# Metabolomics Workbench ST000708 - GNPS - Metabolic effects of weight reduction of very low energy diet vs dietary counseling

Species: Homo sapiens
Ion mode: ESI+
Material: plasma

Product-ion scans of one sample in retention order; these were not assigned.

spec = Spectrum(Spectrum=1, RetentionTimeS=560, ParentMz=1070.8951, mz_array=[413.2682, 680.6180, 680.6754, 1070.8955], intensity_array=[771, 999, 31, 837])

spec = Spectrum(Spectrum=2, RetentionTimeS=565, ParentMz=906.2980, mz_array=[207.0323, 221.0839, 281.0505, 295.1024, 341.0172, 355.0698, 415.0360, 429.0876, 503.1057, 889.2307], intensity_array=[60, 181, 222, 64, 309, 657, 66, 999, 88, 73])

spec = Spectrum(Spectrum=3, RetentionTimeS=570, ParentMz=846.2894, mz_array=[147.0660, 207.0307, 221.0840, 281.0505, 295.1028, 355.0684, 369.1201, 786.6738, 829.2512, 846.2884], intensity_array=[25, 51, 155, 53, 122, 27, 146, 24, 30, 999])

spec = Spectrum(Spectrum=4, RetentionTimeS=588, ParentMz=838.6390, mz_array=[521.2606, 549.2866, 578.5129, 653.5521, 761.5046, 773.5414, 791.5478, 803.5740, 803.6044, 821.5981], intensity_array=[66, 27, 33, 31, 999, 798, 475, 71, 59, 61])

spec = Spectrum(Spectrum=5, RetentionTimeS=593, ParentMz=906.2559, mz_array=[207.0331, 221.0909, 281.0570, 295.0961, 341.0138, 355.0698, 429.0919, 824.6676, 889.2240, 906.2646], intensity_array=[24, 21, 40, 22, 44, 101, 196, 69, 34, 999])

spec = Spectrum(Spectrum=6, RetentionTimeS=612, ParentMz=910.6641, mz_array=[599.5096, 613.5294, 817.4861, 825.6572, 825.6863, 825.7235, 831.5099, 852.7006, 852.7342, 910.6610], intensity_array=[99, 189, 77, 93, 422, 95, 87, 221, 86, 999])

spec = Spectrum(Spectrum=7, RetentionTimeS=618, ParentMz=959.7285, mz_array=[877.7190, 899.7556, 901.7146, 959.7391], intensity_array=[999, 24, 33, 214])

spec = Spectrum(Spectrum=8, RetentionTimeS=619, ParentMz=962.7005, mz_array=[654.5348, 877.7250, 880.7339, 904.7446, 918.7404, 927.7833, 927.8118, 945.8060, 962.7051], intensity_array=[14, 559, 28, 258, 23, 26, 25, 14, 999])

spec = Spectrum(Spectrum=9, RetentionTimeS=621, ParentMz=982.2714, mz_array=[281.0513, 342.0200, 429.0747, 430.0851, 504.1003, 845.5350, 905.6546, 964.7235, 965.6965, 982.2760], intensity_array=[40, 33, 32, 57, 35, 48, 24, 27, 55, 999])

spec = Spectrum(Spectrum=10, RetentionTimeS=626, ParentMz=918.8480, mz_array=[88.1131, 612.8839, 613.8914, 614.8953, 615.8979, 918.8439], intensity_array=[56, 86, 999, 829, 46, 348])

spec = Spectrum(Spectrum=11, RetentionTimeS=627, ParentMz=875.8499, mz_array=[575.5025, 576.5057, 577.5175, 578.5206, 601.5179, 602.5215, 603.5346, 604.5359, 840.7509, 858.7628], intensity_array=[714, 999, 630, 882, 611, 992, 119, 262, 65, 384])

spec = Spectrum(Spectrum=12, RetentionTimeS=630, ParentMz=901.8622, mz_array=[578.5223, 599.5003, 600.5058, 601.5177, 602.5208, 603.5336, 604.5361, 628.5370, 866.7657, 884.7777], intensity_array=[73, 74, 151, 652, 999, 411, 700, 76, 56, 395])

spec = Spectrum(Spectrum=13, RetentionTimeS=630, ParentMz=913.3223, mz_array=[602.5221, 603.5332, 607.8593, 608.8579, 609.8663, 610.8730, 611.8786, 612.8874, 613.8937, 913.3207], intensity_array=[15, 13, 25, 226, 275, 240, 158, 81, 44, 999])

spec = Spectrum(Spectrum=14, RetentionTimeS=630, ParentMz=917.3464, mz_array=[611.8758, 612.8845, 613.8917, 614.8927, 917.3451], intensity_array=[55, 592, 367, 38, 999])

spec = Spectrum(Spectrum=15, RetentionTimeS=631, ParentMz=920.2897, mz_array=[612.8920, 613.8867, 614.8956, 615.8983, 615.9489, 616.8989, 917.3535], intensity_array=[42, 313, 873, 999, 24, 40, 21])

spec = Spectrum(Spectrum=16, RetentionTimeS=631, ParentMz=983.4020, mz_array=[88.1139, 100.1131, 101.1171, 221.0881, 431.0735, 601.5126, 983.4066], intensity_array=[112, 993, 200, 444, 248, 195, 999])

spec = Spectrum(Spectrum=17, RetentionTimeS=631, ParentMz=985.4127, mz_array=[88.1137, 100.1141, 102.1301, 867.7423, 985.4030], intensity_array=[93, 57, 224, 84, 999])

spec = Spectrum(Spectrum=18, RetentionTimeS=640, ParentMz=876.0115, mz_array=[575.5082, 576.5120, 577.5170, 578.5206, 579.5360, 602.5068, 602.5246, 603.5345, 859.7730, 874.0173], intensity_array=[289, 174, 999, 129, 97, 54, 59, 653, 145, 64])

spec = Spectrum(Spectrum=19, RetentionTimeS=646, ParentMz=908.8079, mz_array=[339.2914, 587.5504, 623.5013, 625.5186, 626.5175, 651.5355, 891.7666, 905.9114], intensity_array=[73, 35, 508, 726, 42, 999, 53, 35])

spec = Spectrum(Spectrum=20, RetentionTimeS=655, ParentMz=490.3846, mz_array=[55.0592, 83.0878, 88.1145, 100.1121, 149.0173, 455.3440, 473.3124, 490.3870], intensity_array=[59, 181, 75, 999, 24, 127, 130, 936])

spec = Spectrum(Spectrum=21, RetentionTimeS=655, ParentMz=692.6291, mz_array=[135.1195, 161.1240, 189.1654, 217.1954, 342.9647, 369.3468, 395.3695, 525.2635, 577.5217, 692.6267], intensity_array=[36, 65, 34, 36, 23, 999, 37, 28, 118, 452])

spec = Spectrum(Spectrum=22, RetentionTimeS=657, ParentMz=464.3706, mz_array=[74.0977, 147.0632, 431.0847, 447.1265], intensity_array=[978, 96, 981, 999])

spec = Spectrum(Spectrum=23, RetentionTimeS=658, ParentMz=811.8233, mz_array=[510.4905, 537.5226, 538.5257, 551.5050, 552.5037, 565.5524, 566.5559, 794.7653], intensity_array=[20, 417, 999, 64, 115, 36, 110, 145])

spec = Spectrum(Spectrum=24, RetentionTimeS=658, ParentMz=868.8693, mz_array=[579.5323, 580.5370, 581.5397], intensity_array=[260, 891, 999])

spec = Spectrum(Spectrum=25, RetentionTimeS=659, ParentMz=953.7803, mz_array=[601.4924, 621.2984, 846.5617, 868.7761, 868.8223, 871.7709, 871.8545, 936.6699, 936.7345, 953.7680], intensity_array=[26, 41, 30, 393, 74, 999, 23, 31, 22, 957])

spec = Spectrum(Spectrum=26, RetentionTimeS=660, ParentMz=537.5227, mz_array=[57.0726, 71.0882, 85.1028, 281.2820, 282.2871, 297.2812, 450.2954, 535.8293, 537.5231], intensity_array=[10, 9, 6, 10, 10, 12, 6, 6, 999])

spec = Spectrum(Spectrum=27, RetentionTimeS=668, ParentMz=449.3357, mz_array=[59.0630, 84.0823, 102.1285, 344.9540, 350.3295, 350.3475, 389.0133, 389.2416, 407.2088, 449.3381], intensity_array=[501, 11, 36, 11, 20, 16, 17, 17, 23, 999])

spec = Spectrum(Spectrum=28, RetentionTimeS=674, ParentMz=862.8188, mz_array=[370.3617, 563.5419, 577.5147, 579.5290, 605.5518, 742.5734, 743.6082, 802.5662, 845.7241, 862.8132], intensity_array=[48, 82, 999, 263, 419, 50, 64, 50, 56, 848])

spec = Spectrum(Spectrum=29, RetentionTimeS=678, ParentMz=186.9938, mz_array=[85.9472, 104.9929, 127.0386, 127.9558, 127.9993, 145.0995, 145.9620, 169.9663, 186.9948], intensity_array=[40, 999, 33, 300, 22, 64, 35, 409, 627])

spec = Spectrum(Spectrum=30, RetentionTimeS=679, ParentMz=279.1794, mz_array=[54.9886, 98.9763, 149.0231, 158.9960, 159.0326, 201.0465, 205.0853, 219.0180, 219.0538, 219.0897], intensity_array=[24, 999, 453, 381, 689, 206, 44, 23, 164, 187])
